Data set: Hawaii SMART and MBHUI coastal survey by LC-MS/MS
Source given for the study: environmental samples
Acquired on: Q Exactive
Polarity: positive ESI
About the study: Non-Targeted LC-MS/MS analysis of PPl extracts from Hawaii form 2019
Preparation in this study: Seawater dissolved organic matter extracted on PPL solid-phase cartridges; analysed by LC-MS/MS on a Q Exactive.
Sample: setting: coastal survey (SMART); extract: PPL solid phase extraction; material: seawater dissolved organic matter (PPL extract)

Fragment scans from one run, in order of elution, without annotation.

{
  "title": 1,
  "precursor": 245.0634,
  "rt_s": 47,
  "peaks": [[137.0710,13],[150.0787,6],[151.0866,6],[186.1000,100],[197.0918,6],[199.1078,10],[209.0923,22],[227.1030,10],[230.0898,70],[245.0633,87]]
}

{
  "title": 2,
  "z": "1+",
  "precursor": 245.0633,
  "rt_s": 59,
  "peaks": [[83.0499,4],[86.0971,4],[101.0603,5],[132.0657,4],[146.0813,4],[149.0600,4],[186.0996,5],[203.1028,4],[230.0896,4],[245.0634,100]]
}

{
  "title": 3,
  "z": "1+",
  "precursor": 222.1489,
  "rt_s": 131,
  "peaks": [[87.0445,3],[91.0548,42],[130.0864,8],[136.1122,2],[149.1202,3],[176.1069,2],[204.1048,3],[204.1388,2],[222.1527,100]]
}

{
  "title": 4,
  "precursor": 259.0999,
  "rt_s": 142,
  "peaks": [[81.0342,100],[99.0445,44],[197.0810,71]]
}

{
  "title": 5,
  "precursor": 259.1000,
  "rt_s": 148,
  "peaks": [[81.0342,100],[99.0446,46],[197.0810,72]]
}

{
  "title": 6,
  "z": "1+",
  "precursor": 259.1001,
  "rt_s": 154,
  "peaks": [[81.0341,100],[99.0446,46],[197.0810,72]]
}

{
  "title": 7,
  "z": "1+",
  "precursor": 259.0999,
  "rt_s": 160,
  "peaks": [[81.0341,100],[99.0446,48],[197.0810,75]]
}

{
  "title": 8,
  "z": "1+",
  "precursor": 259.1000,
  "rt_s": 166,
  "peaks": [[81.0341,100],[99.0445,48],[197.0809,77]]
}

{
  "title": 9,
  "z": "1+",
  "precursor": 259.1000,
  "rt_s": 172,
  "peaks": [[81.0342,100],[99.0445,46],[197.0810,73]]
}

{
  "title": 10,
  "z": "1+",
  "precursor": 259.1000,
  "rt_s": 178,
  "peaks": [[81.0342,100],[99.0446,48],[197.0810,78]]
}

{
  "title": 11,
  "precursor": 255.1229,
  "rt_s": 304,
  "peaks": [[149.0962,56],[177.0911,52],[181.0496,32],[191.1068,24],[195.1015,15],[199.0603,62],[209.1174,18],[219.1019,23],[237.1122,100],[255.1207,66]]
}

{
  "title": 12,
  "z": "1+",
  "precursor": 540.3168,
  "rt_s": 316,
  "peaks": [[93.0706,4],[110.0969,90],[154.1226,13],[180.1385,5],[198.1490,40],[466.3156,10],[504.2899,8],[522.3044,48],[540.3168,100]]
}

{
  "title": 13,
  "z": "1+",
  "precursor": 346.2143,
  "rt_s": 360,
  "peaks": [[228.1596,3],[274.1703,2],[292.2272,20],[305.1355,2],[310.2378,34],[311.1477,2],[328.1550,2],[328.2010,4],[346.2137,100]]
}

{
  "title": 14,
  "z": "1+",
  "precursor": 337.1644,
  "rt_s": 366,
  "peaks": [[81.0704,32],[95.0861,35],[109.0654,34],[119.0857,30],[131.0706,39],[137.0597,38],[175.1120,33],[301.1433,36],[319.1535,46],[337.1632,100]]
}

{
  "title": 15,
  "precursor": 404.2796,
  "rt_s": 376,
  "peaks": [[112.1124,4],[138.1279,17],[208.1702,4],[331.2093,21],[332.2126,100],[342.2787,6],[350.3051,7],[368.3156,11],[386.2697,5],[404.2851,95]]
}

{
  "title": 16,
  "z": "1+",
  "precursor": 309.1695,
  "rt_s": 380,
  "peaks": [[101.0602,100],[102.0635,41],[107.0859,28],[119.0859,30],[123.0809,26],[245.1538,44],[273.1493,60],[291.1593,49],[291.1955,33],[309.1684,91]]
}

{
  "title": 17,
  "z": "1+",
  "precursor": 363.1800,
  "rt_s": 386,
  "peaks": [[119.0858,16],[157.1009,15],[159.1172,17],[173.0966,15],[281.1537,16],[299.1644,26],[317.1718,17],[327.1593,21],[345.1698,48],[363.1783,100]]
}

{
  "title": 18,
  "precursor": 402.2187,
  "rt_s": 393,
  "peaks": [[98.0970,40],[107.0497,3],[163.0755,11],[329.1935,16],[330.1971,76],[384.2551,3],[402.2179,100]]
}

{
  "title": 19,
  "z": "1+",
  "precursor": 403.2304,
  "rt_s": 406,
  "peaks": [[331.2091,88],[403.2289,100]]
}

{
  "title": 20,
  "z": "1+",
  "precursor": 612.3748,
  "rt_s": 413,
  "peaks": [[86.0971,5],[104.1075,100],[132.1021,21],[594.3647,4],[612.3751,67]]
}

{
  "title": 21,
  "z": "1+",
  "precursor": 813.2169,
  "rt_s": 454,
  "peaks": [[361.2004,4],[523.2522,36],[685.3046,100],[813.2186,16]]
}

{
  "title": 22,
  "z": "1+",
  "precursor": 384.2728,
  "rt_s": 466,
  "peaks": [[119.0494,42],[120.0528,20],[192.1384,100],[193.1418,96]]
}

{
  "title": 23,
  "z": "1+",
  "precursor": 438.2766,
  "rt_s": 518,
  "peaks": [[95.0841,2],[110.0948,2],[112.1103,5],[138.1256,2],[370.2741,4],[384.3265,5],[402.2984,9],[402.3379,12],[420.3474,36],[438.2773,100]]
}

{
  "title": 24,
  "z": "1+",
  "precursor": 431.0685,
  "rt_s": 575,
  "peaks": [[81.0705,4],[91.0580,84],[93.0704,4],[95.0859,4],[107.0859,5],[114.0737,10],[334.3109,6],[344.9766,100],[367.9940,5],[415.0365,19]]
}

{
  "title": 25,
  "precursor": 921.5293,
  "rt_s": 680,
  "peaks": [[91.0580,15],[167.0557,13],[519.1940,12],[537.2070,14],[549.2049,12],[565.2007,26],[593.1943,15],[625.2217,100],[642.2227,9],[643.2321,37]]
}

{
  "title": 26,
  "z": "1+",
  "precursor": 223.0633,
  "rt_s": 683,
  "peaks": [[95.0859,8],[107.0859,11],[121.1015,12],[149.0236,10],[159.1170,7],[163.1119,8],[205.1219,8],[207.0318,8],[209.0120,11],[223.0635,100]]
}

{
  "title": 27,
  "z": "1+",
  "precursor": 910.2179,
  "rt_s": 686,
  "peaks": [[91.0580,100],[149.0450,52],[167.0555,67],[225.0433,25],[239.0952,26],[285.0098,39],[299.0620,66],[355.0701,63],[359.0287,53],[418.9955,58]]
}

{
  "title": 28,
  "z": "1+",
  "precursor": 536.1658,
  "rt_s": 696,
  "peaks": [[91.0580,12],[149.0450,20],[167.0555,25],[239.0950,8],[281.0510,16],[283.0304,8],[299.0619,100],[344.9767,14],[359.0285,9],[415.0369,12]]
}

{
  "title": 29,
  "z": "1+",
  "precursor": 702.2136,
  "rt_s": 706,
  "peaks": [[91.0579,62],[167.0554,22],[223.0636,43],[225.0428,34],[285.0095,68],[299.0616,69],[355.0698,100],[359.0283,65],[371.1011,25],[429.0887,30]]
}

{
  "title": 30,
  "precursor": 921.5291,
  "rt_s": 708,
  "peaks": [[91.0579,15],[167.0556,10],[519.1945,18],[537.2047,11],[549.2053,15],[565.2004,24],[575.1857,9],[593.1951,18],[625.2215,100],[643.2319,29]]
}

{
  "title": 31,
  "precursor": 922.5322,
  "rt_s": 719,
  "peaks": [[91.0580,15],[167.0557,12],[538.2084,11],[565.2004,12],[566.2034,19],[594.1987,16],[625.2221,55],[626.2247,100],[643.2301,21],[644.2340,32]]
}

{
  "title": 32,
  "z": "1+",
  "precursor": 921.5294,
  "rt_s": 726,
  "peaks": [[493.1758,4],[519.1952,13],[537.2048,9],[549.2059,13],[565.2006,22],[575.1853,7],[593.1957,14],[625.2219,100],[642.2238,7],[643.2316,22]]
}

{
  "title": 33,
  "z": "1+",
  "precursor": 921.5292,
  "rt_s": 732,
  "peaks": [[483.2205,6],[519.1943,13],[537.2054,11],[549.2053,16],[565.2009,25],[575.1866,7],[593.1959,12],[625.2217,100],[642.2233,6],[643.2321,23]]
}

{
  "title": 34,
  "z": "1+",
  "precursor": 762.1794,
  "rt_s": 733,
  "peaks": [[91.0580,100],[149.0450,49],[167.0556,72],[225.0433,41],[239.0951,39],[285.0099,33],[299.0620,82],[355.0704,52],[418.9955,97],[489.0557,32]]
}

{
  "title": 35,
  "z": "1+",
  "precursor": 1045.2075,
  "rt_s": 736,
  "peaks": [[91.0579,100],[149.0451,38],[167.0555,59],[225.0434,20],[239.0952,29],[285.0098,18],[299.0621,34],[300.0631,17],[355.0706,26],[359.0274,21]]
}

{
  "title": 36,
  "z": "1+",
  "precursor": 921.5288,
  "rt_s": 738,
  "peaks": [[519.1948,12],[537.2057,9],[549.2064,14],[565.2010,19],[575.1856,6],[583.2134,5],[593.1960,13],[625.2219,100],[642.2241,5],[643.2324,23]]
}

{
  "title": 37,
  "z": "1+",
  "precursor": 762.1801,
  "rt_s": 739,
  "peaks": [[91.0579,96],[149.0450,46],[167.0555,60],[225.0431,32],[239.0950,49],[285.0097,29],[299.0618,80],[355.0703,47],[418.9954,100],[489.0560,37]]
}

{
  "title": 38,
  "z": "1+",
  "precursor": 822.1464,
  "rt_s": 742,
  "peaks": [[91.0580,100],[149.0450,49],[167.0556,82],[225.0432,22],[239.0951,35],[299.0620,46],[344.9766,30],[415.0371,19],[418.9953,34],[460.9512,26]]
}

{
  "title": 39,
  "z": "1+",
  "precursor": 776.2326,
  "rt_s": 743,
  "peaks": [[91.0579,65],[167.0555,22],[223.0636,33],[225.0429,28],[285.0096,60],[299.0617,89],[355.0700,100],[359.0284,61],[371.1012,26],[429.0887,23]]
}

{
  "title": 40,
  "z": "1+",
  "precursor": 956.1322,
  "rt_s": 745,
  "peaks": [[91.0579,100],[149.0450,31],[167.0555,48],[225.0428,15],[239.0945,16],[299.0615,25],[344.9769,77],[415.0367,51],[418.9955,62],[489.0559,19]]
}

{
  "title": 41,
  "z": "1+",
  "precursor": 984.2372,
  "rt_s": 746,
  "peaks": [[91.0580,100],[149.0451,45],[167.0556,61],[239.0952,29],[285.0099,37],[299.0617,80],[355.0704,64],[359.0284,48],[415.0371,29],[418.9955,52]]
}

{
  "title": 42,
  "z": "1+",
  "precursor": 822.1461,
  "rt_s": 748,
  "peaks": [[91.0580,100],[149.0450,54],[167.0555,84],[221.0843,18],[225.0430,28],[239.0953,38],[299.0618,54],[344.9761,21],[418.9949,23],[460.9515,30]]
}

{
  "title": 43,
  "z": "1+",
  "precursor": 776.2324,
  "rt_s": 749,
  "peaks": [[91.0579,66],[167.0555,24],[223.0637,33],[225.0429,28],[285.0097,60],[299.0618,87],[355.0701,100],[359.0284,61],[371.1013,26],[429.0892,25]]
}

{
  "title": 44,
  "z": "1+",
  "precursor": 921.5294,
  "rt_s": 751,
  "peaks": [[519.1959,13],[537.2079,7],[549.2050,11],[565.2002,23],[575.1854,8],[583.2113,4],[593.1951,17],[625.2216,100],[642.2220,4],[643.2327,22]]
}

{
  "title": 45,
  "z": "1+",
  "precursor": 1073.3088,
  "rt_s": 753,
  "peaks": [[91.0580,100],[167.0556,30],[225.0434,28],[285.0097,68],[299.0620,79],[300.0619,29],[355.0705,96],[356.0707,57],[359.0292,75],[360.0294,40]]
}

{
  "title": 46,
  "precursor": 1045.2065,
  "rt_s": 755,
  "peaks": [[91.0580,100],[149.0451,36],[167.0556,66],[239.0955,27],[299.0621,38],[344.9759,20],[355.0706,24],[359.0293,20],[418.9951,25],[449.2752,32]]
}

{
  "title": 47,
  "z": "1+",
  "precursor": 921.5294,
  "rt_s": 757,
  "peaks": [[483.2162,5],[519.1956,13],[537.2066,11],[549.2056,14],[565.2011,23],[575.1847,8],[593.1949,16],[625.2218,100],[642.2208,5],[643.2319,22]]
}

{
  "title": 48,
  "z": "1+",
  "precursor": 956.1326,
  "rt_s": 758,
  "peaks": [[91.0580,100],[149.0451,45],[167.0556,67],[225.0430,22],[239.0950,27],[299.0620,33],[344.9767,42],[415.0378,23],[418.9959,58],[534.9695,17]]
}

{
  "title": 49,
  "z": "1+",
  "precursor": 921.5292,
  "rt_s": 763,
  "peaks": [[483.2209,5],[519.1948,11],[537.2062,9],[549.2059,13],[565.2008,21],[575.1837,7],[593.1954,17],[625.2218,100],[642.2220,5],[643.2322,23]]
}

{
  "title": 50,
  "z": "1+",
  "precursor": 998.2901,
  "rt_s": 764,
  "peaks": [[91.0579,70],[149.0449,20],[167.0555,27],[225.0428,24],[285.0098,67],[299.0618,78],[355.0702,100],[359.0285,76],[371.1007,20],[429.0883,23]]
}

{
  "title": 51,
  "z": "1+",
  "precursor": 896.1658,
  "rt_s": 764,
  "peaks": [[91.0579,96],[149.0449,59],[167.0555,79],[239.0951,45],[299.0619,32],[344.9765,45],[415.0369,34],[418.9952,100],[489.0554,25],[534.9704,27]]
}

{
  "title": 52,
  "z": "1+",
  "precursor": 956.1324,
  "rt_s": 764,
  "peaks": [[91.0580,100],[149.0449,49],[167.0555,77],[225.0432,22],[239.0950,29],[299.0622,33],[344.9767,42],[415.0364,19],[418.9956,70],[534.9711,17]]
}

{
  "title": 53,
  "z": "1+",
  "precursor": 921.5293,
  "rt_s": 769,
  "peaks": [[483.2202,5],[519.1956,13],[537.2062,10],[549.2053,12],[565.2008,21],[575.1855,7],[593.1953,14],[625.2217,100],[642.2233,5],[643.2318,24]]
}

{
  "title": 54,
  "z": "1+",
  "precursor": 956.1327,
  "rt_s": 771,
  "peaks": [[91.0580,100],[149.0450,44],[167.0556,76],[225.0432,20],[239.0953,31],[299.0616,34],[344.9767,50],[415.0374,25],[418.9955,45],[534.9702,22]]
}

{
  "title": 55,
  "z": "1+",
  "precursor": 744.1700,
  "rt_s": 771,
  "peaks": [[91.0580,71],[149.0451,46],[167.0556,62],[221.0845,34],[225.0431,27],[239.0950,69],[299.0619,100],[418.9955,95],[489.0559,38],[534.9716,22]]
}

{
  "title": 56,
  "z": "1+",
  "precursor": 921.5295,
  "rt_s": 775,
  "peaks": [[483.2202,6],[519.1949,14],[537.2054,11],[549.2062,16],[565.2001,25],[575.1858,8],[593.1959,16],[625.2220,100],[642.2246,6],[643.2319,24]]
}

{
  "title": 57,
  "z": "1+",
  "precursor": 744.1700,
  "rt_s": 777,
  "peaks": [[91.0580,68],[149.0450,45],[167.0556,64],[221.0844,32],[225.0430,27],[239.0952,64],[299.0619,100],[355.0704,23],[418.9955,99],[489.0558,36]]
}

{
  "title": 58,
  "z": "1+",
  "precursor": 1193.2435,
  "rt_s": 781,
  "peaks": [[91.0580,100],[149.0450,48],[167.0557,85],[225.0431,22],[239.0948,40],[299.0622,41],[344.9761,21],[355.0706,25],[359.0289,21],[418.9969,36]]
}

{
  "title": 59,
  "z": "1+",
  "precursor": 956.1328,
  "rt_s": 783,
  "peaks": [[91.0579,100],[149.0447,45],[167.0557,80],[239.0956,42],[299.0611,26],[344.9770,43],[415.0359,20],[418.9962,27],[460.9523,21],[534.9684,24]]
}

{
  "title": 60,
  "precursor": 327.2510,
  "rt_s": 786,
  "peaks": [[98.9847,10],[206.8882,15],[224.8984,14],[230.8688,5],[234.8824,8],[252.8920,6],[262.8775,31],[280.8890,10],[303.9245,5],[327.2511,100]]
}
